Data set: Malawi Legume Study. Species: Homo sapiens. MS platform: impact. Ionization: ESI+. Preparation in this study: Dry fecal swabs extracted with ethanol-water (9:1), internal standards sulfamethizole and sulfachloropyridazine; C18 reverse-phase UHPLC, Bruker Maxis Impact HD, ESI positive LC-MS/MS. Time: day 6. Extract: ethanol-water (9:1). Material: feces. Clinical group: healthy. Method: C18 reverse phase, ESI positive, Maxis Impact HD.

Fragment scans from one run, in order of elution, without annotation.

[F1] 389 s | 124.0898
| mz | Int. |
| :--- | :--- |
| 124.0873 | 100.0 |
| 113.9647 | 3.3 |
| 83.0578 | 2.4 |
| 79.0542 | 1.6 |

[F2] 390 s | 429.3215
| mz | Int. |
| :--- | :--- |
| 429.3217 | 100.0 |
| 427.3661 | 19.1 |
| 426.3543 | 12.1 |
| 373.2236 | 8.7 |
| 371.1934 | 11.5 |
| 363.2974 | 7.6 |
| 343.2201 | 6.9 |
| 340.1090 | 10.2 |
| 283.2313 | 6.5 |
| 239.0757 | 6.5 |
| 223.0933 | 7.2 |
| 150.9783 | 6.1 |
| 150.1312 | 6.3 |
| 141.0910 | 6.1 |
| 135.1174 | 6.5 |
| 129.0640 | 6.1 |
| 96.0076 | 8.7 |
| 90.9787 | 13.2 |

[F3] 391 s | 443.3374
| mz | Int. |
| :--- | :--- |
| 443.3339 | 100.0 |
| 441.2591 | 5.9 |
| 441.2030 | 3.6 |
| 439.8448 | 3.4 |
| 391.1960 | 3.4 |
| 381.2523 | 3.6 |
| 376.3235 | 5.9 |
| 371.9528 | 5.2 |
| 314.2809 | 4.1 |
| 307.2243 | 3.1 |
| 264.1479 | 3.6 |
| 183.0503 | 4.9 |
| 182.0813 | 3.6 |
| 181.0214 | 3.1 |
| 167.0845 | 3.1 |
| 165.0513 | 4.1 |
| 130.0504 | 7.7 |
| 116.0733 | 5.8 |

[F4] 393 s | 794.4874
| mz | Int. |
| :--- | :--- |
| 794.4966 | 100.0 |
| 790.5988 | 53.5 |
| 775.4844 | 30.3 |
| 747.4837 | 68.7 |
| 705.8828 | 29.3 |
| 690.4678 | 30.3 |
| 689.4110 | 24.2 |
| 675.2112 | 24.2 |
| 538.5206 | 44.4 |
| 520.8196 | 24.2 |
| 513.1882 | 28.3 |
| 492.8900 | 24.2 |
| 409.1380 | 24.2 |
| 371.2251 | 25.2 |
| 299.1353 | 24.2 |
| 276.9957 | 32.3 |
| 235.9932 | 26.3 |
| 135.1216 | 29.3 |

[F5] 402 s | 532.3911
| mz | Int. |
| :--- | :--- |
| 532.3947 | 100.0 |
| 530.8314 | 5.5 |
| 494.0582 | 6.7 |
| 458.5370 | 7.6 |
| 417.3290 | 5.1 |
| 384.3308 | 5.1 |
| 374.7781 | 6.1 |
| 355.2116 | 5.5 |
| 354.1768 | 7.6 |
| 337.2107 | 10.6 |
| 319.1980 | 14.5 |
| 264.2758 | 5.9 |
| 251.1007 | 7.3 |
| 194.9961 | 6.1 |
| 181.0938 | 8.2 |
| 173.9899 | 6.3 |
| 158.9709 | 7.6 |
| 99.0423 | 5.3 |

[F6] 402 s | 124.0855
| mz | Int. |
| :--- | :--- |
| 124.0879 | 100.0 |
| 97.0742 | 3.4 |
| 96.0778 | 2.4 |
| 84.0657 | 2.9 |
| 83.0592 | 3.2 |
| 81.0735 | 3.2 |

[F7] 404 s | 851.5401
| mz | Int. |
| :--- | :--- |
| 851.5343 | 100.0 |
| 849.6060 | 5.2 |
| 848.5652 | 5.2 |
| 847.6055 | 9.3 |
| 805.5355 | 11.9 |
| 791.2814 | 5.0 |
| 708.3621 | 5.6 |
| 500.1460 | 5.0 |
| 498.2093 | 9.1 |
| 463.1650 | 4.7 |
| 438.2271 | 4.8 |
| 393.2326 | 5.4 |
| 377.2677 | 20.3 |
| 377.2208 | 6.3 |
| 337.2129 | 5.4 |
| 293.1971 | 7.5 |
| 208.0622 | 4.8 |
| 206.1684 | 5.4 |

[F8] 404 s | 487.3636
| mz | Int. |
| :--- | :--- |
| 487.3622 | 100.0 |
| 485.2720 | 2.7 |
| 447.2697 | 2.4 |
| 445.2549 | 2.9 |
| 444.2890 | 3.5 |
| 443.2761 | 3.1 |
| 399.2162 | 2.3 |
| 337.1119 | 3.2 |
| 333.6884 | 3.1 |
| 320.1371 | 2.5 |
| 314.2784 | 2.4 |
| 313.2760 | 12.7 |
| 260.0511 | 3.1 |
| 247.0489 | 2.4 |
| 223.0770 | 2.4 |
| 167.0211 | 2.4 |
| 162.1121 | 9.3 |
| 127.1445 | 2.8 |

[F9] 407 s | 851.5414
| mz | Int. |
| :--- | :--- |
| 851.5385 | 100.0 |
| 847.6309 | 8.5 |
| 847.5771 | 12.6 |
| 806.5546 | 13.8 |
| 805.5256 | 20.2 |
| 800.4446 | 8.3 |
| 790.5519 | 5.5 |
| 761.8516 | 6.9 |
| 689.4507 | 5.5 |
| 613.1962 | 6.7 |
| 500.1315 | 5.7 |
| 498.2839 | 7.1 |
| 466.0594 | 5.5 |
| 381.0392 | 8.0 |
| 362.3218 | 6.4 |
| 271.0876 | 6.4 |
| 149.1369 | 6.2 |
| 90.9800 | 6.2 |

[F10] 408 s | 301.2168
| mz | Int. |
| :--- | :--- |
| 301.2191 | 100.0 |
| 299.2670 | 5.6 |
| 285.2768 | 6.5 |
| 283.2625 | 5.6 |
| 283.0511 | 5.4 |
| 281.1313 | 6.5 |
| 258.1403 | 5.1 |
| 214.1119 | 5.9 |
| 180.9124 | 7.0 |
| 163.0760 | 8.1 |
| 154.9417 | 7.0 |
| 151.1498 | 6.5 |
| 137.0964 | 5.4 |
| 109.1059 | 9.1 |
| 105.0532 | 12.4 |
| 81.0708 | 7.5 |

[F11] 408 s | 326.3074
| mz | Int. |
| :--- | :--- |
| 326.3076 | 100.0 |
| 310.3001 | 5.2 |
| 308.1845 | 4.8 |
| 265.2507 | 5.2 |
| 255.0579 | 5.4 |
| 243.2118 | 5.0 |
| 215.1152 | 6.4 |
| 191.1813 | 5.2 |
| 173.1397 | 5.4 |
| 163.1241 | 9.8 |
| 137.1372 | 5.0 |
| 135.1238 | 5.0 |
| 124.1210 | 4.6 |
| 113.0723 | 5.0 |
| 109.1054 | 9.5 |
| 97.1006 | 7.0 |
| 95.0181 | 7.7 |
| 88.0420 | 6.8 |

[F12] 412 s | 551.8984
| mz | Int. |
| :--- | :--- |
| 551.8958 | 33.6 |
| 549.3076 | 21.8 |
| 536.1984 | 24.5 |
| 479.2633 | 21.8 |
| 459.1521 | 24.5 |
| 390.1584 | 21.8 |
| 323.1949 | 43.6 |
| 273.1915 | 24.5 |
| 273.0345 | 22.7 |
| 245.1664 | 31.8 |
| 244.1667 | 60.0 |
| 226.1588 | 29.1 |
| 215.1639 | 31.8 |
| 186.1312 | 28.2 |
| 183.0617 | 24.5 |
| 175.1317 | 100.0 |
| 127.1499 | 22.7 |
| 117.0936 | 48.2 |

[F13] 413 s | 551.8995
| mz | Int. |
| :--- | :--- |
| 507.3742 | 46.3 |
| 478.1642 | 40.3 |
| 443.3639 | 61.2 |
| 443.2640 | 47.8 |
| 435.3060 | 41.8 |
| 397.2665 | 41.8 |
| 371.2444 | 40.3 |
| 321.2455 | 38.8 |
| 291.2168 | 38.8 |
| 248.9805 | 38.8 |
| 244.1646 | 83.6 |
| 233.1240 | 40.3 |
| 185.9683 | 40.3 |
| 184.0795 | 61.2 |
| 149.1362 | 46.3 |
| 125.0443 | 41.8 |
| 117.0901 | 100.0 |
| 81.0274 | 37.3 |

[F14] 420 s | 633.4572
| mz | Int. |
| :--- | :--- |
| 633.4582 | 100.0 |
| 631.4069 | 7.1 |
| 608.3094 | 5.5 |
| 563.3895 | 4.8 |
| 549.6506 | 5.0 |
| 486.3705 | 4.8 |
| 475.1966 | 5.5 |
| 388.2566 | 4.4 |
| 355.2075 | 9.5 |
| 345.1671 | 6.3 |
| 322.1344 | 5.3 |
| 314.1174 | 5.7 |
| 299.1924 | 10.1 |
| 299.1048 | 6.7 |
| 274.0970 | 6.1 |
| 270.9958 | 6.7 |
| 205.1602 | 5.3 |
| 146.9831 | 5.3 |

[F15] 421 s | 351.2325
| mz | Int. |
| :--- | :--- |
| 351.2317 | 100.0 |
| 349.2645 | 9.3 |
| 338.3650 | 10.0 |
| 331.2233 | 21.3 |
| 315.1376 | 8.7 |
| 313.1872 | 9.3 |
| 313.1262 | 9.0 |
| 309.1823 | 8.3 |
| 288.1145 | 8.7 |
| 269.1158 | 8.0 |
| 223.0437 | 12.3 |
| 184.0754 | 8.3 |
| 163.0818 | 12.0 |
| 131.1063 | 8.3 |
| 125.0880 | 9.7 |
| 121.0670 | 7.7 |
| 107.0867 | 7.7 |
| 95.0910 | 12.3 |

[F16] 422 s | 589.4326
| mz | Int. |
| :--- | :--- |
| 589.4323 | 100.0 |
| 572.3762 | 7.6 |
| 569.3412 | 7.3 |
| 524.4155 | 7.0 |
| 521.3383 | 7.0 |
| 501.6896 | 8.1 |
| 404.7683 | 7.6 |
| 393.2168 | 7.6 |
| 339.1194 | 10.0 |
| 335.0905 | 8.1 |
| 319.1927 | 7.0 |
| 255.0680 | 7.6 |
| 251.1864 | 7.9 |
| 200.9191 | 9.2 |
| 167.9850 | 7.3 |
| 159.1255 | 7.0 |
| 135.0933 | 7.6 |
| 117.0745 | 7.0 |

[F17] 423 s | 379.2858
| mz | Int. |
| :--- | :--- |
| 379.2864 | 100.0 |
| 377.2687 | 9.5 |
| 377.1132 | 6.3 |
| 358.2578 | 7.4 |
| 357.7567 | 6.0 |
| 334.2365 | 5.6 |
| 332.2990 | 7.9 |
| 326.8576 | 5.8 |
| 251.1605 | 4.7 |
| 242.2127 | 9.3 |
| 239.2339 | 4.7 |
| 231.1557 | 4.7 |
| 223.1289 | 5.1 |
| 195.1276 | 6.5 |
| 184.0708 | 6.3 |
| 167.1090 | 5.1 |
| 143.0584 | 6.0 |
| 107.0861 | 6.3 |

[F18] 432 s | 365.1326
| mz | Int. |
| :--- | :--- |
| 363.2946 | 27.9 |
| 363.1906 | 32.8 |
| 363.1604 | 29.5 |
| 355.2279 | 65.6 |
| 346.1789 | 34.4 |
| 337.2036 | 52.5 |
| 336.0764 | 34.4 |
| 303.2972 | 39.3 |
| 285.3076 | 49.2 |
| 233.0824 | 27.9 |
| 215.0637 | 42.6 |
| 177.0909 | 36.1 |
| 151.1009 | 100.0 |
| 149.0246 | 49.2 |
| 106.9827 | 47.5 |
| 90.9788 | 26.2 |
| 85.1024 | 29.5 |
| 83.0212 | 29.5 |

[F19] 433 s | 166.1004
| mz | Int. |
| :--- | :--- |
| 166.1016 | 84.9 |
| 141.9070 | 3.8 |
| 125.0886 | 5.7 |
| 125.0717 | 10.2 |
| 124.0880 | 100.0 |
| 107.0594 | 11.3 |
| 107.0158 | 7.1 |
| 85.0417 | 5.4 |
| 84.9624 | 5.4 |
| 84.0471 | 5.0 |
| 81.0444 | 10.6 |

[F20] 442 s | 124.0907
| mz | Int. |
| :--- | :--- |
| 124.0892 | 100.0 |
| 107.0583 | 3.1 |
| 95.0510 | 1.1 |
| 91.8951 | 0.9 |
| 83.0617 | 1.2 |

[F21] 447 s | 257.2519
| mz | Int. |
| :--- | :--- |
| 257.2507 | 100.0 |
| 238.2240 | 6.9 |
| 217.1568 | 7.1 |
| 205.1837 | 9.1 |
| 204.1300 | 6.9 |
| 194.0888 | 7.9 |
| 187.1763 | 11.7 |
| 172.1687 | 8.4 |
| 149.0694 | 9.6 |
| 121.1027 | 15.7 |
| 117.0900 | 6.6 |
| 109.0997 | 6.9 |
| 103.0741 | 7.4 |
| 89.0595 | 13.7 |
| 87.9787 | 7.4 |
| 85.1062 | 14.2 |
| 83.0869 | 8.4 |
| 79.0460 | 7.1 |

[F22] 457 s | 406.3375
| mz | Int. |
| :--- | :--- |
| 406.3389 | 100.0 |
| 361.2325 | 7.7 |
| 360.3310 | 19.6 |
| 339.2245 | 9.6 |
| 337.1047 | 19.3 |
| 253.0732 | 7.4 |
| 251.1639 | 7.7 |
| 250.1116 | 6.4 |
| 237.0802 | 7.7 |
| 190.0310 | 8.7 |
| 183.0400 | 9.3 |
| 177.0918 | 7.1 |
| 173.0779 | 8.4 |
| 171.0368 | 7.7 |
| 165.0199 | 6.4 |
| 155.0092 | 7.4 |
| 98.9899 | 10.9 |
| 80.9492 | 11.3 |

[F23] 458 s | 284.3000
| mz | Int. |
| :--- | :--- |
| 284.2975 | 100.0 |
| 247.2401 | 10.9 |
| 210.1971 | 6.0 |
| 209.1797 | 9.8 |
| 195.1780 | 9.6 |
| 186.1622 | 5.5 |
| 171.1413 | 5.3 |
| 153.1295 | 4.9 |
| 149.0090 | 5.8 |
| 144.1065 | 5.1 |
| 143.1114 | 7.2 |
| 136.1226 | 4.3 |
| 135.1180 | 4.3 |
| 127.1463 | 4.9 |
| 125.0994 | 4.7 |
| 124.1238 | 4.9 |
| 107.0853 | 5.3 |
| 97.1005 | 5.1 |

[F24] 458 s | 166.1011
| mz | Int. |
| :--- | :--- |
| 166.0991 | 96.9 |
| 151.0171 | 4.6 |
| 149.0137 | 5.9 |
| 148.0873 | 16.0 |
| 138.9970 | 6.2 |
| 125.0930 | 6.4 |
| 125.0737 | 13.2 |
| 124.0886 | 100.0 |
| 109.0460 | 5.1 |
| 107.0605 | 9.0 |
| 84.0477 | 6.4 |
| 82.0273 | 4.4 |

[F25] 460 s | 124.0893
| mz | Int. |
| :--- | :--- |
| 124.0889 | 100.0 |
| 115.9659 | 1.4 |
| 83.0612 | 1.2 |

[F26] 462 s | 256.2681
| mz | Int. |
| :--- | :--- |
| 256.2678 | 100.0 |
| 254.2102 | 4.4 |
| 240.2843 | 8.7 |
| 239.1450 | 4.9 |
| 226.0965 | 5.5 |
| 222.1220 | 5.1 |
| 179.1065 | 5.5 |
| 173.0821 | 8.9 |
| 161.0988 | 5.3 |
| 145.0624 | 8.2 |
| 97.0631 | 6.8 |
| 88.0399 | 7.8 |

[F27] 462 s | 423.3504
| mz | Int. |
| :--- | :--- |
| 423.3542 | 100.0 |
| 421.2358 | 26.2 |
| 393.1631 | 8.6 |
| 378.2547 | 9.2 |
| 353.2517 | 11.1 |
| 324.2032 | 8.1 |
| 237.0608 | 7.0 |
| 233.2303 | 6.1 |
| 233.1579 | 6.7 |
| 221.0874 | 6.7 |
| 219.0265 | 6.7 |
| 191.0726 | 7.5 |
| 180.9854 | 5.6 |
| 180.0723 | 5.6 |
| 155.0150 | 6.7 |
| 90.9774 | 6.7 |
| 81.0723 | 7.0 |
| 80.9482 | 14.5 |

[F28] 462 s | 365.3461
| mz | Int. |
| :--- | :--- |
| 363.1719 | 40.4 |
| 330.0951 | 38.5 |
| 327.2443 | 50.0 |
| 309.2032 | 34.6 |
| 305.1088 | 57.7 |
| 252.8852 | 50.0 |
| 247.1349 | 38.5 |
| 229.0147 | 34.6 |
| 226.9522 | 50.0 |
| 219.9873 | 40.4 |
| 194.9686 | 55.8 |
| 189.1412 | 42.3 |
| 165.1612 | 40.4 |
| 164.0817 | 55.8 |
| 135.1171 | 34.6 |
| 109.1082 | 100.0 |
| 99.1220 | 53.8 |
| 90.9762 | 53.8 |

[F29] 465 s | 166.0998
| mz | Int. |
| :--- | :--- |
| 166.1005 | 100.0 |
| 151.0269 | 2.6 |
| 150.0670 | 1.7 |
| 149.0718 | 2.3 |
| 148.0772 | 2.6 |
| 125.0829 | 5.0 |
| 124.0895 | 53.4 |
| 124.0643 | 1.9 |
| 123.0871 | 2.0 |
| 83.0603 | 1.8 |

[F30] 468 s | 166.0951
| mz | Int. |
| :--- | :--- |
| 149.0734 | 6.3 |
| 125.0948 | 9.0 |
| 124.0887 | 100.0 |
| 124.0536 | 3.0 |
| 83.0626 | 3.0 |
| 77.0403 | 3.7 |

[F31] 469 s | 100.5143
| mz | Int. |
| :--- | :--- |
| 98.9876 | 23.5 |
| 97.0097 | 100.0 |
| 83.0870 | 76.4 |

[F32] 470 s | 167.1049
| mz | Int. |
| :--- | :--- |
| 159.9149 | 11.2 |
| 149.0685 | 8.1 |
| 148.0810 | 6.1 |
| 139.1119 | 6.1 |
| 127.0526 | 5.1 |
| 126.0713 | 6.1 |
| 125.0909 | 4.1 |
| 124.0903 | 100.0 |
| 85.0432 | 5.8 |
| 84.0461 | 7.4 |
| 82.9447 | 4.6 |
| 82.0257 | 12.2 |

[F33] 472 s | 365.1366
| mz | Int. |
| :--- | :--- |
| 365.1414 | 100.0 |
| 363.1890 | 5.0 |
| 339.1879 | 13.0 |
| 322.6947 | 6.7 |
| 319.8848 | 5.5 |
| 308.1671 | 5.0 |
| 252.8901 | 6.2 |
| 233.1524 | 6.5 |
| 219.1026 | 5.0 |
| 219.0658 | 6.0 |
| 189.0086 | 6.5 |
| 184.9003 | 9.0 |
| 170.0383 | 4.7 |
| 158.9713 | 11.5 |
| 137.0949 | 7.5 |
| 137.0527 | 6.5 |
| 119.0889 | 8.0 |
| 87.0463 | 6.2 |

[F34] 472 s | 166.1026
| mz | Int. |
| :--- | :--- |
| 166.1003 | 100.0 |
| 151.0134 | 1.9 |
| 149.1332 | 1.9 |
| 149.0593 | 2.5 |
| 148.9718 | 3.3 |
| 126.0159 | 2.5 |
| 125.0931 | 8.4 |
| 125.0710 | 3.8 |
| 124.0886 | 63.1 |
| 84.0384 | 2.7 |

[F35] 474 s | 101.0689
| mz | Int. |
| :--- | :--- |
| 101.0728 | 100.0 |
| 98.0102 | 8.4 |
| 83.0858 | 5.4 |

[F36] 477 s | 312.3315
| mz | Int. |
| :--- | :--- |
| 312.3316 | 100.0 |
| 310.3303 | 12.1 |
| 310.1802 | 6.6 |
| 271.2853 | 9.6 |
| 270.2863 | 29.3 |
| 268.1647 | 8.3 |
| 237.8867 | 5.3 |
| 201.1242 | 5.3 |
| 184.1054 | 5.8 |
| 169.0337 | 9.1 |
| 155.0031 | 5.1 |
| 152.0825 | 7.6 |
| 149.0609 | 29.0 |
| 138.0655 | 5.3 |
| 131.0901 | 7.6 |
| 121.1018 | 6.6 |
| 88.0787 | 8.3 |
| 87.9778 | 6.1 |

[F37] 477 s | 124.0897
| mz | Int. |
| :--- | :--- |
| 124.0884 | 100.0 |
| 116.9738 | 0.7 |
| 108.0455 | 0.8 |
| 102.9620 | 1.1 |
| 98.0620 | 0.6 |
| 84.0439 | 0.8 |
| 83.0608 | 0.6 |
| 82.0709 | 1.0 |
| 81.0569 | 0.8 |

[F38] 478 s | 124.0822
| mz | Int. |
| :--- | :--- |
| 84.0441 | 58.5 |
| 83.0621 | 100.0 |

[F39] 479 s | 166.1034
| mz | Int. |
| :--- | :--- |
| 166.1006 | 100.0 |
| 149.0931 | 3.7 |
| 136.0905 | 3.4 |
| 125.0912 | 8.7 |
| 125.0704 | 10.1 |
| 124.0878 | 69.3 |
| 123.0904 | 2.4 |
| 121.0318 | 4.0 |
| 109.0691 | 3.3 |
| 107.0616 | 7.6 |
| 84.0433 | 4.0 |
| 82.0260 | 4.0 |

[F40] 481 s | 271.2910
| mz | Int. |
| :--- | :--- |
| 271.2869 | 100.0 |
| 269.1638 | 48.0 |
| 230.1361 | 89.0 |
| 199.1144 | 35.6 |
| 197.0652 | 35.6 |
| 186.0935 | 39.7 |
| 171.0875 | 27.4 |
| 151.0139 | 24.7 |
| 140.0167 | 21.9 |
| 139.8857 | 42.5 |
| 124.0849 | 35.6 |
| 83.0881 | 30.1 |

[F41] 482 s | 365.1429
| mz | Int. |
| :--- | :--- |
| 365.1430 | 100.0 |
| 363.2563 | 12.3 |
| 363.2246 | 4.6 |
| 363.1854 | 5.9 |
| 362.2572 | 4.2 |
| 348.1628 | 4.4 |
| 321.1694 | 4.8 |
| 320.1499 | 5.0 |
| 243.1012 | 4.4 |
| 226.9529 | 9.2 |
| 218.9677 | 4.4 |
| 209.0878 | 5.3 |
| 173.0239 | 5.7 |
| 158.9663 | 5.2 |
| 151.0855 | 6.4 |
| 101.0722 | 5.0 |
| 99.1144 | 4.8 |
| 80.9527 | 5.0 |

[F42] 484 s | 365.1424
| mz | Int. |
| :--- | :--- |
| 365.1407 | 100.0 |
| 363.2456 | 12.9 |
| 363.1025 | 4.4 |
| 318.8869 | 5.3 |
| 314.1253 | 7.4 |
| 243.1011 | 9.1 |
| 226.9538 | 6.1 |
| 226.9247 | 5.1 |
| 217.1213 | 5.7 |
| 184.8895 | 5.1 |
| 172.0894 | 5.3 |
| 169.0416 | 7.4 |
| 160.9745 | 7.0 |
| 158.9679 | 17.8 |
| 151.0980 | 4.7 |
| 107.9688 | 5.1 |
| 97.0644 | 5.5 |
| 90.9762 | 7.6 |

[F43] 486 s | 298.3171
| mz | Int. |
| :--- | :--- |
| 279.2175 | 81.1 |
| 271.1529 | 45.9 |
| 256.2677 | 64.9 |
| 252.8757 | 64.9 |
| 228.1270 | 91.9 |
| 226.9438 | 54.1 |
| 213.1269 | 100.0 |
| 195.1124 | 43.2 |
| 184.8883 | 51.3 |
| 149.1345 | 56.8 |
| 119.0516 | 73.0 |
| 104.0115 | 51.3 |

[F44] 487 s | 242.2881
| mz | Int. |
| :--- | :--- |
| 242.2875 | 100.0 |
| 225.1201 | 5.0 |
| 202.9967 | 5.7 |
| 202.1086 | 5.0 |
| 184.8970 | 18.2 |
| 174.1000 | 8.5 |
| 165.1009 | 8.5 |
| 162.9083 | 11.0 |
| 153.9309 | 6.0 |
| 143.0901 | 6.6 |
| 125.0866 | 12.6 |
| 106.9563 | 9.4 |
| 99.1192 | 7.6 |

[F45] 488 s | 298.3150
| mz | Int. |
| :--- | :--- |
| 298.3167 | 100.0 |
| 283.1339 | 3.4 |
| 281.2415 | 3.4 |
| 259.1758 | 2.6 |
| 252.8774 | 11.6 |
| 242.8555 | 4.0 |
| 240.8641 | 3.4 |
| 213.1029 | 3.4 |
| 212.8869 | 2.7 |
| 211.1310 | 3.4 |
| 203.9002 | 3.4 |
| 201.8731 | 2.6 |
| 184.8904 | 2.7 |
| 181.0748 | 3.2 |
| 179.1729 | 2.9 |
| 171.1376 | 2.7 |
| 168.0309 | 3.4 |
| 163.9084 | 2.7 |

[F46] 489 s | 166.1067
| mz | Int. |
| :--- | :--- |
| 150.1035 | 4.5 |
| 150.0773 | 8.9 |
| 148.0953 | 4.6 |
| 140.0626 | 5.6 |
| 126.0681 | 6.2 |
| 125.1077 | 5.9 |
| 125.0908 | 4.5 |
| 124.0897 | 100.0 |
| 121.0864 | 4.1 |
| 107.0645 | 10.2 |

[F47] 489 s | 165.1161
| mz | Int. |
| :--- | :--- |
| 165.1169 | 45.5 |
| 150.0573 | 4.4 |
| 148.0928 | 5.9 |
| 125.0754 | 12.7 |
| 124.0896 | 100.0 |
| 123.0892 | 3.7 |
| 120.0096 | 3.0 |
| 108.0864 | 4.1 |
| 107.0611 | 6.6 |
| 84.0486 | 3.6 |
| 82.0683 | 3.3 |
| 81.0433 | 7.2 |

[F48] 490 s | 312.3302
| mz | Int. |
| :--- | :--- |
| 312.3322 | 100.0 |
| 310.3150 | 7.7 |
| 293.2233 | 7.1 |
| 271.1730 | 6.8 |
| 270.2834 | 7.7 |
| 251.1355 | 8.4 |
| 242.8454 | 7.7 |
| 237.1253 | 9.3 |
| 194.0967 | 6.8 |
| 184.8967 | 11.9 |
| 168.0403 | 9.3 |
| 167.0406 | 7.7 |
| 154.0787 | 9.6 |
| 151.0144 | 7.4 |
| 149.0639 | 14.5 |
| 85.1045 | 7.7 |
| 82.9484 | 6.8 |
| 77.0402 | 6.4 |

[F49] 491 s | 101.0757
| mz | Int. |
| :--- | :--- |
| 101.0730 | 100.0 |
| 83.0898 | 13.3 |

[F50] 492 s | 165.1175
| mz | Int. |
| :--- | :--- |
| 165.1166 | 31.2 |
| 149.0746 | 6.7 |
| 148.0888 | 13.9 |
| 148.0298 | 3.9 |
| 137.1084 | 6.9 |
| 125.0811 | 22.6 |
| 124.0885 | 100.0 |
| 123.0957 | 7.4 |
| 107.0629 | 17.8 |

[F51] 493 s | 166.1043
| mz | Int. |
| :--- | :--- |
| 148.0930 | 11.7 |
| 125.0903 | 20.7 |
| 124.0893 | 100.0 |
| 123.0846 | 7.4 |
| 83.0638 | 7.0 |

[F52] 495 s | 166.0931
| mz | Int. |
| :--- | :--- |
| 155.9791 | 3.6 |
| 150.0748 | 3.2 |
| 149.0743 | 7.1 |
| 148.0920 | 4.5 |
| 125.0862 | 7.8 |
| 124.0896 | 100.0 |
| 123.0849 | 3.1 |
| 107.0658 | 6.0 |
| 95.0909 | 4.1 |
| 84.0473 | 11.4 |
| 80.9534 | 3.2 |

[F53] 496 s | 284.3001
| mz | Int. |
| :--- | :--- |
| 284.2997 | 100.0 |
| 281.9027 | 5.6 |
| 279.9141 | 6.0 |
| 261.8966 | 4.2 |
| 242.2849 | 5.1 |
| 237.0565 | 5.6 |
| 227.1263 | 6.2 |
| 226.0991 | 5.6 |
| 224.0238 | 7.4 |
| 223.1239 | 5.4 |
| 216.9298 | 8.5 |
| 192.1528 | 4.7 |
| 177.0941 | 5.6 |
| 152.0600 | 6.0 |
| 140.9000 | 5.6 |
| 135.1230 | 5.8 |
| 107.0860 | 5.1 |
| 84.0818 | 8.7 |

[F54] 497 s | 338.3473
| mz | Int. |
| :--- | :--- |
| 338.3470 | 100.0 |
| 321.3186 | 18.1 |
| 303.3044 | 8.1 |
| 296.3317 | 3.0 |
| 214.0541 | 3.6 |
| 198.1942 | 4.3 |
| 184.8944 | 2.8 |
| 184.1739 | 7.0 |
| 152.0167 | 2.5 |
| 142.1641 | 3.4 |
| 133.0605 | 3.9 |
| 128.1076 | 4.6 |
| 121.1059 | 2.7 |
| 114.0992 | 4.7 |
| 108.0876 | 3.1 |
| 95.0877 | 2.5 |
| 85.0660 | 2.5 |
| 81.0730 | 4.6 |

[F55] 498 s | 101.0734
| mz | Int. |
| :--- | :--- |
| 101.0722 | 100.0 |
| 97.0124 | 8.0 |

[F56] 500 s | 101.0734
| mz | Int. |
| :--- | :--- |
| 101.0730 | 100.0 |
| 97.0117 | 6.2 |
| 83.0875 | 6.3 |

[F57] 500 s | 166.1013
| mz | Int. |
| :--- | :--- |
| 166.1008 | 100.0 |
| 150.0764 | 4.1 |
| 149.0739 | 2.3 |
| 148.0904 | 4.7 |
| 125.0733 | 7.7 |
| 124.0887 | 73.2 |
| 123.0943 | 3.6 |
| 108.0548 | 3.0 |
| 84.0447 | 3.4 |

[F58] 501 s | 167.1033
| mz | Int. |
| :--- | :--- |
| 167.1005 | 22.5 |
| 151.0892 | 3.4 |
| 151.0123 | 3.2 |
| 149.1085 | 4.1 |
| 149.0856 | 4.6 |
| 126.0250 | 4.6 |
| 125.0864 | 11.6 |
| 124.0877 | 100.0 |
| 83.0638 | 6.2 |
| 81.0721 | 6.2 |

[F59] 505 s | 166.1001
| mz | Int. |
| :--- | :--- |
| 166.1010 | 100.0 |
| 151.0128 | 2.4 |
| 150.0664 | 2.8 |
| 148.0922 | 4.8 |
| 126.0748 | 5.0 |
| 125.0901 | 9.7 |
| 125.0711 | 8.8 |
| 124.0902 | 74.1 |
| 111.0836 | 3.8 |
| 107.0894 | 3.9 |

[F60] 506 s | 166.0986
| mz | Int. |
| :--- | :--- |
| 149.0923 | 7.4 |
| 148.0927 | 17.2 |
| 147.0924 | 3.9 |
| 126.0755 | 4.8 |
| 126.0602 | 3.8 |
| 125.0770 | 13.6 |
| 124.0902 | 100.0 |
| 107.0611 | 5.4 |
| 103.0544 | 3.5 |
| 84.0653 | 4.0 |
| 84.0359 | 4.0 |
| 81.0472 | 3.2 |
